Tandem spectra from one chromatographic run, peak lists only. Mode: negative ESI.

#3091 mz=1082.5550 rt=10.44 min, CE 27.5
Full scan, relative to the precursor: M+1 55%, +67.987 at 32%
91.972, 367 / 91.979, 354 / 112.987, 999 / 153.831, 118 / 199.097, 121 / 296.067, 126 / 682.328, 131 / 956.457, 127 / 987.576, 131 / 1065.299, 167

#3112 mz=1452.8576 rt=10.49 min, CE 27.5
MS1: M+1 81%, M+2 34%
101.025, 165 / 105.917, 137 / 113.027, 158 / 147.021, 155 / 158.047, 178 / 285.186, 169 / 306.084, 999 / 374.056, 167 / 444.680, 160 / 988.202, 185 / 1145.769, 263 / 1452.864, 813

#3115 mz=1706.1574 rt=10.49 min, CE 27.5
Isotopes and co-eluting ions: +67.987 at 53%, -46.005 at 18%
123.887, 494 / 128.095, 419 / 131.284, 414 / 134.824, 424 / 143.259, 500 / 166.558, 588 / 274.335, 735 / 281.654, 697 / 282.721, 668 / 363.104, 730 / 884.086, 818 / 915.276, 981 / 951.395, 826 / 1119.281, 834 / 1694.553, 999

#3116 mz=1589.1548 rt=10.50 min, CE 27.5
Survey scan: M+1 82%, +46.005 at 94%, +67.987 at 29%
116.588, 157 / 119.292, 186 / 123.125, 190 / 123.210, 163 / 128.390, 155 / 191.157, 216 / 255.234, 763 / 281.248, 999 / 282.251, 311 / 305.246, 584 / 342.742, 269 / 437.864, 307 / 589.195, 304 / 903.548, 364 / 1215.605, 375 / 1468.110, 389

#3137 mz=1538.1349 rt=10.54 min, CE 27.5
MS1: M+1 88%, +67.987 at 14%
110.573, 44 / 130.855, 51 / 180.976, 47 / 214.803, 49 / 224.069, 63 / 227.203, 55 / 255.233, 999 / 259.636, 56 / 281.249, 612 / 448.590, 51 / 559.847, 48 / 718.543, 181 / 744.558, 210 / 983.944, 55 / 1398.573, 57 / 1399.481, 54 / 1483.494, 69

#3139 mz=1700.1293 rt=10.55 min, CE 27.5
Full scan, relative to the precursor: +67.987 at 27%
133.443, 555 / 137.818, 601 / 138.361, 468 / 150.125, 507 / 251.330, 758 / 281.251, 999 / 863.552, 933

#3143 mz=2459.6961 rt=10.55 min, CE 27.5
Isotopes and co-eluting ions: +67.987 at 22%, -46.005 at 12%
255.235, 407 / 265.537, 425 / 281.249, 999 / 755.281, 559 / 768.931, 549 / 2015.278, 744

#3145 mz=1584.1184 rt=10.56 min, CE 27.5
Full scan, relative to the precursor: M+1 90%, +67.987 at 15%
128.732, 96 / 138.349, 98 / 142.326, 114 / 192.443, 122 / 203.619, 122 / 214.918, 130 / 245.647, 144 / 255.483, 143 / 269.191, 127 / 283.265, 513 / 303.233, 999 / 303.263, 134 / 427.065, 154 / 467.467, 180 / 523.886, 168 / 557.965, 185 / 824.550, 303 / 1083.296, 182

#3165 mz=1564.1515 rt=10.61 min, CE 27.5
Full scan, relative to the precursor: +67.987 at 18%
168.044, 17 / 224.070, 15 / 255.233, 328 / 281.249, 999 / 462.299, 14 / 480.310, 60 / 744.556, 394

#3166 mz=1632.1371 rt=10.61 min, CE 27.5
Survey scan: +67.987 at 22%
112.987, 999 / 117.496, 34 / 122.490, 31 / 145.468, 31 / 168.047, 43 / 183.214, 42 / 191.111, 44 / 200.115, 36 / 255.233, 125 / 264.532, 47 / 281.249, 501 / 418.648, 49 / 480.309, 84 / 550.734, 69 / 744.555, 215

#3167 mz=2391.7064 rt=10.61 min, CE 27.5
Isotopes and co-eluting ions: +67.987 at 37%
182.142, 90 / 204.429, 104 / 255.233, 391 / 281.249, 999 / 507.527, 146 / 744.552, 734 / 787.019, 159 / 788.566, 181 / 1818.688, 178 / 2112.796, 242 / 2164.622, 180

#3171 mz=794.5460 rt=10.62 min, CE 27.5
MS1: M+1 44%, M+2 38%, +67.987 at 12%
91.978, 111 / 224.068, 43 / 255.233, 412 / 281.249, 999 / 303.233, 69 / 305.250, 42 / 331.270, 33 / 458.335, 30 / 548.219, 37 / 639.176, 38 / 744.557, 63

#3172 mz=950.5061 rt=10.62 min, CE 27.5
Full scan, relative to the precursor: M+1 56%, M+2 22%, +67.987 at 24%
91.975, 999 / 102.950, 374 / 146.940, 659 / 190.930, 309 / 257.752, 248 / 271.900, 269 / 390.912, 309 / 455.178, 300

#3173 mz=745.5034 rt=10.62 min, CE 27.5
91.974, 18 / 168.044, 57 / 224.070, 34 / 255.233, 380 / 256.237, 240 / 281.249, 999 / 282.252, 741 / 480.309, 22 / 481.315, 24

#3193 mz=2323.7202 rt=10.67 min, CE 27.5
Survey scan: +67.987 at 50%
168.044, 23 / 202.249, 12 / 253.217, 17 / 255.233, 310 / 256.236, 16 / 281.249, 999 / 281.282, 15 / 282.251, 70 / 383.898, 15 / 413.750, 16 / 437.250, 15 / 480.311, 39 / 491.497, 15 / 593.015, 17 / 744.556, 468 / 745.555, 83 / 1664.590, 20

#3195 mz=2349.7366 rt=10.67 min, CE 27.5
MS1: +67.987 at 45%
195.264, 28 / 222.053, 29 / 224.070, 29 / 255.233, 199 / 281.248, 999 / 281.278, 52 / 282.253, 36 / 357.760, 40 / 412.082, 34 / 480.313, 50 / 644.104, 38 / 744.558, 258 / 745.557, 58 / 750.920, 45 / 770.575, 159 / 782.652, 45 / 955.815, 47 / 1010.981, 41 / 1451.225, 44

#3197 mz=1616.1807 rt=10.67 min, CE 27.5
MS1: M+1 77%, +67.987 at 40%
125.904, 62 / 146.131, 66 / 150.394, 64 / 153.602, 71 / 168.042, 65 / 218.934, 91 / 281.249, 999 / 298.942, 91 / 337.133, 113 / 357.642, 99 / 770.571, 193 / 917.154, 126 / 1069.447, 136

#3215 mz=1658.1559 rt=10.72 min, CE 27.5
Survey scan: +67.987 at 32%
152.054, 210 / 167.947, 232 / 177.883, 278 / 183.322, 217 / 200.614, 281 / 209.010, 276 / 281.249, 999 / 332.769, 295 / 364.343, 352 / 524.713, 371 / 709.377, 369 / 808.691, 372

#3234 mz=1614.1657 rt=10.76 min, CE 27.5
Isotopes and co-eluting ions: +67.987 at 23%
158.458, 14 / 168.044, 37 / 184.810, 13 / 187.413, 14 / 200.338, 18 / 224.070, 38 / 253.217, 81 / 255.233, 318 / 259.244, 64 / 281.218, 46 / 281.249, 985 / 283.264, 497 / 303.233, 999 / 327.113, 18 / 378.256, 18 / 399.331, 18 / 459.520, 18 / 480.311, 57 / 490.330, 21 / 508.342, 110 / 567.489, 25 / 736.287, 27 / 744.557, 383 / 794.570, 341

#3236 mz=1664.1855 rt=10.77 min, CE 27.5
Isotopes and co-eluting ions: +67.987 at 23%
168.044, 20 / 205.197, 11 / 224.070, 30 / 259.243, 52 / 260.246, 17 / 283.264, 386 / 284.267, 86 / 303.233, 999 / 304.236, 231 / 490.326, 13 / 508.341, 105 / 509.346, 35 / 692.798, 13 / 794.571, 234 / 795.574, 175 / 1173.301, 13 / 1406.965, 12

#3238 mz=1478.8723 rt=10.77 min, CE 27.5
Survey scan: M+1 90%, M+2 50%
103.943, 149 / 178.017, 157 / 222.144, 153 / 306.082, 795 / 1171.781, 371 / 1478.859, 999

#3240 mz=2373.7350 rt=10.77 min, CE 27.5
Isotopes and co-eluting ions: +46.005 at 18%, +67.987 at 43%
167.755, 99 / 181.973, 110 / 195.952, 121 / 242.213, 121 / 255.232, 275 / 265.206, 109 / 281.249, 999 / 283.265, 211 / 303.232, 419 / 462.819, 170 / 565.556, 165 / 671.270, 153 / 744.557, 489 / 794.568, 331 / 945.386, 185 / 2163.936, 201

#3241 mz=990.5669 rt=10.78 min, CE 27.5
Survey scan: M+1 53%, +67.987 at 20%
91.972, 123 / 91.978, 210 / 112.987, 999 / 118.018, 69 / 197.223, 65 / 360.983, 100

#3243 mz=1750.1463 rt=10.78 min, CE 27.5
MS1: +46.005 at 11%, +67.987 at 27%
135.061, 395 / 169.682, 480 / 179.966, 632 / 187.932, 687 / 872.919, 882 / 1401.926, 999

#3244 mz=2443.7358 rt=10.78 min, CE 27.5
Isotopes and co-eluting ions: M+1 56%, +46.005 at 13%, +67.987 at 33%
253.992, 733 / 303.237, 742 / 353.261, 715 / 439.652, 778 / 483.718, 760 / 875.645, 910 / 1153.837, 999

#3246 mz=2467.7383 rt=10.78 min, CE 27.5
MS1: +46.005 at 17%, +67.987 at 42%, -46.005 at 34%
197.535, 595 / 215.225, 574 / 217.553, 518 / 222.216, 525 / 281.249, 776 / 337.758, 660 / 468.861, 719 / 576.481, 880 / 655.611, 817 / 817.935, 865 / 1658.025, 879 / 2213.797, 999

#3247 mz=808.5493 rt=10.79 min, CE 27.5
91.977, 417 / 167.028, 122 / 182.882, 130 / 281.248, 153 / 282.253, 220 / 283.256, 200 / 331.264, 999 / 444.970, 118 / 468.401, 133

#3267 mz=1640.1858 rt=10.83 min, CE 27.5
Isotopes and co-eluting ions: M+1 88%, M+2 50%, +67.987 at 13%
125.911, 25 / 135.610, 23 / 143.169, 24 / 151.461, 24 / 158.730, 29 / 159.541, 24 / 168.044, 38 / 175.613, 27 / 196.306, 27 / 202.771, 33 / 224.070, 34 / 227.440, 31 / 241.125, 29 / 255.234, 63 / 259.242, 72 / 279.233, 106 / 281.248, 999 / 282.253, 205 / 283.264, 355 / 284.268, 80 / 284.714, 33 / 303.233, 812 / 304.237, 189 / 307.265, 161 / 308.267, 50 / 361.901, 38 / 444.164, 38 / 475.617, 36 / 506.327, 50 / 508.339, 83 / 661.787, 40 / 770.569, 195 / 771.571, 166 / 792.553, 44 / 794.574, 194 / 795.578, 190

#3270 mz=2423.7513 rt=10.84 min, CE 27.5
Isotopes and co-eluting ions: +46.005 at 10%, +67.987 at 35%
173.029, 60 / 182.487, 58 / 227.846, 63 / 253.218, 100 / 255.233, 167 / 281.249, 617 / 283.264, 560 / 303.233, 999 / 383.501, 79 / 406.721, 87 / 744.556, 302 / 783.342, 119 / 794.570, 631 / 795.576, 129 / 1782.441, 108

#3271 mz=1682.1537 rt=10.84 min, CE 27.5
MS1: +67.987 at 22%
162.561, 610 / 293.732, 677 / 762.181, 826 / 969.442, 999 / 1524.068, 932

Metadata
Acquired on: Thermo Q Exactive Orbitrap
Run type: pooled QC
Sample: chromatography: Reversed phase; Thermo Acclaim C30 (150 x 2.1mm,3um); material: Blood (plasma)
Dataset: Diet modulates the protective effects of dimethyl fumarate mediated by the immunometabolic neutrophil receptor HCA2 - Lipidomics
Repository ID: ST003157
